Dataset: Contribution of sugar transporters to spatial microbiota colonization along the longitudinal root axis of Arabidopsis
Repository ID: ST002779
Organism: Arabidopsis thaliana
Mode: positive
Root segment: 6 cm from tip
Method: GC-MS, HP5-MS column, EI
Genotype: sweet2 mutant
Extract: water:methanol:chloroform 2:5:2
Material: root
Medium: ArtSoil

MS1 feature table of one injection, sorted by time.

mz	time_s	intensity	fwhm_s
217.0	694	1.9e3	2
228.0	694	1.4e3	2
218.1	696	2.5e3	2
220.1	696	2.9e3	2
244.1	696	1.4e3	2
243.2	696	4.6e3	2
281.0	697	5.3e3	2
297.0	697	2.4e3	2
357.0	697	2.0e3	2
295.1	697	1.1e4	2
341.0	697	8.2e3	2
355.1	697	7.2e3	2
267.0	697	4.1e3	2
296.1	697	4.1e3	2
356.1	697	3.0e3	2
324.9	697	2.8e3	2
205.0	697	1.3e3	2
219.1	698	3.9e3	2
143.0	698	1.3e3	5
83.0	699	5.0e3	2
159.0	699	2.1e3	2
215.1	699	1.9e3	2
115.0	701	3.7e3	2
220.0	701	1.5e3	2
305.1	701	1.5e3	1
130.0	701	6.0e3	2
362.2	701	2.8e3	2
292.1	701	2.1e3	2
232.1	701	2.0e3	1
205.0	702	1.7e3	3
204.0	702	4.0e3	2
146.0	702	1.6e3	3
101.9	702	1.6e3	3
160.0	703	1.4e3	2
383.2	703	3.4e3	2
201.1	704	1.9e3	2
83.1	704	2.7e3	3
129.0	705	2.1e3	4
198.0	705	2.0e3	3
156.0	705	2.0e3	3
89.0	706	1.5e3	7
70.1	706	5.4e3	3
110.0	706	4.4e3	2
221.0	706	1.5e3	3
82.0	707	1.4e3	3
184.0	707	3.6e3	4
134.0	707	3.7e3	5
224.0	707	3.4e3	2
299.0	707	2.7e3	2
130.0	707	7.7e3	3
100.0	707	2.1e3	5
205.0	707	1.5e3	3
116.0	708	2.9e3	3
71.1	708	2.6e3	3
114.0	708	2.2e3	2
84.0	708	7.7e3	2
132.0	708	6.7e3	2
104.0	708	3.7e3	2
115.0	708	3.2e3	3
106.0	708	1.9e3	4
92.0	708	1.6e3	3
250.1	708	9.3e3	2
91.1	708	9.0e3	2
105.0	708	6.5e3	2
146.1	708	6.3e3	3
103.0	708	6.1e3	3
102.0	708	3.6e3	2
118.0	708	2.3e3	2
65.0	708	1.8e3	3
83.0	708	2.4e3	3
144.0	708	2.2e3	3
96.0	708	1.7e3	39
117.0	709	4.6e3	3
159.0	709	2.2e3	3
243.0	709	1.4e3	4
227.1	709	1.5e3	2
153.0	709	2.7e3	2
187.0	709	1.5e3	3
332.1	711	1.9e3	2
71.1	713	4.0e3	3
85.1	713	3.1e3	3
159.1	715	8.4e3	2
116.0	715	5.3e3	2
130.0	715	4.5e3	3
234.1	716	5.4e3	2
231.1	716	1.8e3	3
143.0	716	1.5e3	3
205.1	716	8.4e3	2
117.0	716	9.5e3	3
306.1	716	8.9e3	2
118.0	716	2.0e3	2
221.0	716	1.6e3	5
191.0	716	3.0e3	4
71.0	717	3.3e3	2
218.0	717	2.2e3	3
217.1	717	4.9e3	2
155.0	718	2.2e3	3
125.0	718	1.6e3	2
146.0	719	1.4e3	4
211.0	719	2.3e3	6
156.1	722	5.9e3	2
157.1	722	2.7e3	3
327.1	722	4.0e3	2
254.0	722	2.6e3	2
179.0	722	1.7e3	2
310.2	724	4.1e3	2
295.1	724	4.8e3	2
217.1	725	3.5e3	2
142.0	728	2.1e3	2
129.0	730	5.9e3	3
100.0	730	4.0e3	2
221.0	730	1.8e3	3
218.1	730	3.8e3	2
204.0	730	3.0e3	2
174.0	730	1.5e3	3
101.0	730	1.5e3	9
274.1	730	1.5e3	2
113.0	730	1.4e3	2
230.1	731	8.8e3	2
84.0	731	6.5e3	2
258.0	731	2.8e3	2
363.1	731	2.7e3	2
219.1	731	1.6e3	2
348.1	731	4.8e3	2
140.0	731	1.5e3	2
114.0	731	1.4e3	2
217.1	731	2.5e3	2
146.0	732	1.8e3	3
267.0	733	7.1e3	1
223.1	733	5.1e3	2
193.0	733	4.1e3	2
282.0	733	2.2e3	1
262.1	734	4.8e3	3
129.0	735	2.4e3	2
217.0	735	2.4e3	2
116.0	735	1.8e3	2
146.1	736	1.5e3	2
218.1	736	6.7e3	2
192.1	736	4.6e3	2
231.0	737	1.4e3	2
180.0	739	1.4e3	2
146.0	740	1.5e3	2
217.0	740	2.0e3	3
333.1	741	1.6e3	2
204.0	741	3.3e3	2
197.0	741	2.6e3	2
86.0	741	2.2e3	3
286.1	741	1.4e3	2
89.0	741	1.9e3	3
130.0	741	3.3e3	4
84.0	742	2.0e3	3
397.2	742	5.3e3	2
285.0	742	1.4e3	2
377.1	742	4.1e3	2
110.0	742	1.6e3	3
129.0	743	5.7e3	2
145.0	743	2.9e3	2
95.0	743	1.4e3	3
132.0	743	5.8e3	2
116.0	743	1.6e3	2
323.2	746	2.2e3	2
341.0	747	1.5e3	3
326.9	748	1.7e3	4
271.1	749	2.0e3	2
401.0	750	4.9e3	2
221.1	750	6.3e3	4
281.0	750	5.6e3	3
245.1	750	4.2e3	3
222.0	750	2.0e3	3
415.0	750	1.7e3	3
266.9	750	1.7e3	3
231.1	750	1.6e3	2
283.0	750	1.4e3	3
282.0	750	2.4e3	3
205.0	750	1.3e3	3
223.0	750	1.3e3	4
403.0	750	1.3e3	4
217.0	753	1.9e3	4
217.1	758	6.7e3	2
245.1	759	2.4e3	3
204.0	759	1.7e3	4
130.0	760	2.7e3	4
129.0	760	1.9e3	5
188.1	760	8.8e3	2
133.0	760	4.6e3	3
202.0	760	3.6e3	2
159.0	760	3.0e3	2
142.0	760	2.7e3	2
189.0	760	2.7e3	3
348.1	760	1.4e3	2
132.1	760	1.1e4	2
74.0	760	5.7e3	3
100.0	760	4.8e3	2
218.1	760	4.7e3	3
115.0	760	3.0e3	2
258.1	760	2.7e3	2
213.0	760	2.4e3	2
190.0	760	2.1e3	2
305.1	760	1.9e3	2
118.0	760	1.8e3	2
203.0	760	1.7e3	2
114.0	760	1.6e3	2
243.0	760	1.5e3	2
333.1	760	1.4e3	2
117.0	760	8.3e3	3
103.0	760	4.2e3	6
215.1	760	2.1e3	2
128.0	760	1.7e3	3
143.0	760	1.5e3	3
307.1	760	1.3e3	2
271.1	761	5.6e3	1
221.0	762	1.9e3	6
175.0	764	1.5e3	2
174.1	765	3.7e3	2
146.1	766	1.3e3	2
71.0	768	2.5e3	3
160.0	769	2.2e3	2
307.1	769	9.4e3	3
189.0	769	4.3e3	3
205.1	769	3.0e3	3
277.1	769	2.5e3	2
89.0	769	1.7e3	4
169.0	769	1.9e3	3
303.1	769	1.7e3	2
191.0	770	2.1e3	4
129.0	770	2.7e3	4
187.0	770	2.2e3	2
139.0	770	1.5e3	4
416.1	770	1.4e3	2
204.1	770	3.7e3	3
157.1	771	3.4e3	2
90.1	771	3.0e3	2
229.0	771	1.8e3	2
156.1	771	1.1e4	2
83.1	771	3.6e3	3
230.0	771	1.4e3	2
155.1	771	9.7e3	2
84.0	771	4.2e3	2
116.0	771	2.8e3	2
158.0	771	2.4e3	2
181.0	774	1.8e3	2
268.1	774	1.2e4	2
279.1	774	2.7e3	2
166.0	774	2.4e3	2
128.0	774	2.1e3	5
224.0	774	1.7e3	2
199.1	774	3.9e3	2
165.0	774	2.5e3	3
292.2	775	9.8e3	2
221.1	775	5.5e3	3
205.0	775	1.9e3	3
261.1	775	1.8e3	3
129.0	775	6.4e3	2
145.0	775	2.3e3	3
306.1	775	2.0e3	1
146.0	775	1.8e3	7
110.0	775	1.4e3	3
203.0	775	1.4e3	3
275.1	775	3.1e3	2
288.0	775	2.0e3	1
111.1	777	2.2e3	2
123.1	777	3.2e3	2
109.0	777	1.9e3	2
125.0	777	1.3e3	3
98.1	777	2.6e3	3
137.1	777	2.5e3	2
231.0	777	2.4e3	2
81.0	777	2.3e3	3
96.0	777	2.3e3	3
180.1	777	2.2e3	3
82.1	777	2.1e3	2
179.1	777	1.9e3	3
160.0	778	6.2e3	2
83.0	778	3.3e3	3
321.1	778	3.0e3	2
102.0	778	1.4e3	3
84.1	778	4.7e3	2
189.0	778	4.1e3	2
259.0	778	4.0e3	2
99.1	778	3.7e3	3
95.0	778	2.2e3	3
226.9	778	2.2e3	2
245.0	778	1.8e3	3
151.0	778	1.7e3	3
161.0	778	1.6e3	2
138.1	778	1.5e3	2
243.0	778	1.4e3	3
345.1	779	4.1e3	2
255.1	779	3.7e3	2
257.0	779	1.5e3	2
319.1	780	1.4e3	3
307.1	780	1.6e3	3
138.9	781	2.1e3	2
113.1	781	1.0e4	2
114.1	781	7.2e3	2
86.0	781	4.2e3	2
72.0	781	3.8e3	5
84.0	781	2.7e3	2
98.0	781	2.7e3	2
224.0	781	1.6e3	1
267.0	781	2.2e3	2
112.0	781	1.5e3	2
85.0	782	2.0e3	3
159.0	782	1.5e3	2
144.0	782	1.3e3	2
117.0	782	5.9e3	2
161.0	782	4.6e3	1
101.0	782	4.3e3	2
130.0	782	3.2e3	3
155.0	782	2.9e3	2
245.0	782	2.2e3	1
231.0	782	2.0e3	2
244.1	782	1.9e3	2
145.0	782	1.5e3	2
183.0	782	1.4e3	2
119.0	782	1.4e3	2
103.0	782	1.1e4	2
133.0	782	8.6e3	2
143.0	782	6.5e3	1
243.1	782	6.4e3	2
190.0	782	3.7e3	1
171.0	782	3.5e3	1
260.1	782	3.3e3	2
142.0	782	3.2e3	1
116.0	782	2.9e3	2
81.0	782	2.7e3	2
317.1	782	2.6e3	1
115.0	782	2.3e3	3
177.0	782	2.0e3	2
203.0	782	1.9e3	2
332.1	782	1.8e3	1
273.1	782	1.8e3	2
169.0	782	1.6e3	1
118.0	782	1.4e3	2
99.0	782	1.4e3	2
134.9	782	1.7e3	2
261.1	782	1.3e3	2
146.0	783	1.3e3	1
70.1	784	5.1e3	2
157.0	784	3.2e3	3
326.9	784	1.6e3	2
281.0	784	5.5e3	2
341.0	784	2.7e3	2
296.0	784	2.1e3	2
207.0	785	1.0e4	3
295.1	785	6.4e3	2
369.1	785	4.1e3	2
355.0	785	1.4e3	2
173.0	785	1.3e3	2
269.0	785	1.7e3	2
217.1	785	3.3e3	2
156.0	786	1.6e3	5
197.1	788	1.7e3	3
131.0	790	1.0e4	3
146.0	790	1.4e3	4
416.1	791	2.3e3	2
430.2	792	1.4e3	1
115.0	795	2.6e3	3
132.0	795	2.4e3	3
99.0	795	1.5e3	4
291.1	795	4.1e3	2
156.0	795	3.8e3	3
143.0	795	3.5e3	3
163.0	795	3.0e3	2
161.0	795	2.4e3	3
395.2	795	1.9e3	3
83.0	795	1.6e3	3
87.0	795	1.6e3	4
153.0	795	1.4e3	3
157.0	795	9.6e3	2
229.1	795	7.7e3	2
128.0	795	6.8e3	3
116.0	795	5.3e3	3
422.2	795	4.6e3	3
227.1	795	4.5e3	2
72.1	795	4.0e3	3
134.0	795	3.8e3	3
102.1	795	2.9e3	3
113.0	795	2.4e3	3
423.2	795	2.3e3	2
145.0	795	2.3e3	3
292.1	795	1.8e3	2
170.0	795	1.5e3	2
155.1	795	1.1e4	3
317.1	795	8.6e3	2
101.0	795	7.1e3	3
221.1	795	6.1e3	2
306.1	795	5.3e3	2
89.0	795	5.0e3	3
171.0	795	4.5e3	3
175.0	795	4.4e3	3
305.1	795	3.7e3	3
135.0	795	2.5e3	3
177.0	795	2.4e3	3
230.1	795	2.3e3	2
81.0	795	2.2e3	2
231.0	795	1.7e3	2
201.0	795	1.6e3	3
154.0	795	1.5e3	3
88.0	795	1.4e3	3
